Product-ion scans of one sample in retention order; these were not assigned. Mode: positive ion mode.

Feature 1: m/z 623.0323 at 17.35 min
623.031 100
540.006 85
393.972 47
477.988 38
558.014 33
475.992 30
331.955 28
455.986 26
413.978 25
415.975 23
351.958 21
289.944 16
269.935 14
291.938 11
125.991 11
333.950 9
311.949 9

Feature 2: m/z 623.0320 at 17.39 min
623.031 100
540.006 74
477.991 40
393.969 34
455.987 32
413.976 27
558.016 27
415.973 26
331.953 24
475.993 22
621.390 14
373.960 13
289.942 12
541.006 12
351.958 10
290.925 9
125.991 8

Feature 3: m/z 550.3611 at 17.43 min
550.357 100
95.085 15
81.070 11

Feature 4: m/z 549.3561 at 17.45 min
549.354 100
81.070 6
95.085 5
109.101 4
204.038 4

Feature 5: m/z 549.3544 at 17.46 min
549.355 100
95.085 11
81.070 6
109.101 5

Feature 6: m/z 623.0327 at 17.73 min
623.032 100
540.006 63
393.972 38
477.990 37
455.990 30
475.994 27
331.954 23
413.979 23
558.018 22
289.944 21
415.974 18
351.960 18
290.929 14
353.955 12
274.932 10
125.991 10
291.939 9

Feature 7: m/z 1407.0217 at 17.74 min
575.504 100
549.489 95
1407.023 71
576.506 36
550.491 33
716.521 12
690.507 9
551.496 7
577.510 6
717.526 5
691.508 3
280.264 3

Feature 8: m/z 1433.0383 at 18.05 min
575.503 100
1433.039 43
576.507 36
716.522 13
577.509 9
717.522 5

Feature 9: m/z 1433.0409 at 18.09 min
575.504 100
1433.039 43
576.507 40
716.522 13
577.512 7
717.525 6

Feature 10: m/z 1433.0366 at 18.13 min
575.503 100
1433.034 37
576.506 37
716.520 12
577.512 7
717.527 6

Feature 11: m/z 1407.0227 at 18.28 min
575.504 100
549.488 94
1407.023 76
576.506 42
550.492 35
716.521 14
690.508 8
577.510 8
551.495 7
717.527 5
691.508 4

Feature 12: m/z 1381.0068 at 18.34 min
549.487 100
1381.003 39
550.490 37
690.506 9
575.503 9
523.471 8
551.494 7
691.509 4
576.507 3

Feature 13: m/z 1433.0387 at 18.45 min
575.504 100
1433.038 39
576.507 36
716.522 11
577.512 7
717.526 6

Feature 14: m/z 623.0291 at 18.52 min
623.031 100
540.007 76
477.990 49
393.970 43
475.994 36
455.989 29
558.016 27
413.977 26
331.955 25
415.973 19
289.945 16
125.992 16

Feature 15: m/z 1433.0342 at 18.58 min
575.503 100
1433.038 45
576.506 40
716.520 15
577.508 7
717.523 7

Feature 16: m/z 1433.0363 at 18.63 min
575.503 100
1433.035 43
576.507 36
716.522 12
577.511 7
717.530 5

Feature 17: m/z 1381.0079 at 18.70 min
549.488 100
1381.005 42
550.492 36
575.504 10
690.507 10
523.474 9
551.496 6
576.507 4
691.512 4
524.475 3

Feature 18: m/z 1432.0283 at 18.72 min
575.504 100
1432.035 43
576.506 37
716.521 11
577.511 6
717.522 5

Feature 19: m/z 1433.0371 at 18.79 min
575.503 100
1433.037 45
576.506 42
716.519 12
577.508 8
717.523 5

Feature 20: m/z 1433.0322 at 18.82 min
575.502 100
1433.032 45
576.506 40
716.518 16
577.509 7
717.526 7

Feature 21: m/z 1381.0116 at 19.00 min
549.488 100
1381.007 43
550.492 37
690.508 11
575.505 8
523.475 7
551.494 7
691.507 4
576.509 3

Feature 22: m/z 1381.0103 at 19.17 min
549.487 100
1381.006 38
550.491 35
690.505 11
551.492 8
575.502 7
523.472 5
691.509 4
576.505 3

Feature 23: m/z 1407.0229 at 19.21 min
575.501 100
549.487 98
1407.018 83
576.506 40
550.491 38
690.507 12
716.521 12
551.494 8
577.509 7
717.523 5
691.509 4
294.279 3
280.262 3

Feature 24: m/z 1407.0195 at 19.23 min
575.502 100
549.487 97
1407.019 74
576.506 39
550.491 35
716.520 12
690.505 10
577.511 8
551.494 7
717.526 5
691.505 4
294.279 3

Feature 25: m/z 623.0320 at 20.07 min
623.031 100
540.007 75
393.970 43
477.988 42
558.018 28
475.993 24
455.987 22
331.952 21
413.978 18
351.959 18
289.944 17
415.973 15
269.937 14

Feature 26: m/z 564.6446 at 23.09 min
564.643 100
95.086 8
81.071 6
83.086 4
85.101 4

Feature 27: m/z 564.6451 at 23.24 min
564.644 100
95.086 5

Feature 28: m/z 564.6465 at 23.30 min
564.643 100
95.085 5
81.070 4

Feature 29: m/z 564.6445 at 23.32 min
564.645 100
95.085 7
81.070 4
85.102 3
83.085 3

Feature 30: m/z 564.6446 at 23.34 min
564.644 100
95.086 4
83.085 3

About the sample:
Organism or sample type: Pseudoalteromonas
Mass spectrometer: impact II
Preparation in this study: Ethyl acetate extraction of cultures (solid phase extraction C18 for Burkholderia); reverse phase C18 LC-MS on a Bruker impact II, positive electrospray; sulfadimethoxine internal standard.
Extract: fresh (wet) material
Material: bacterial culture from coral isolate
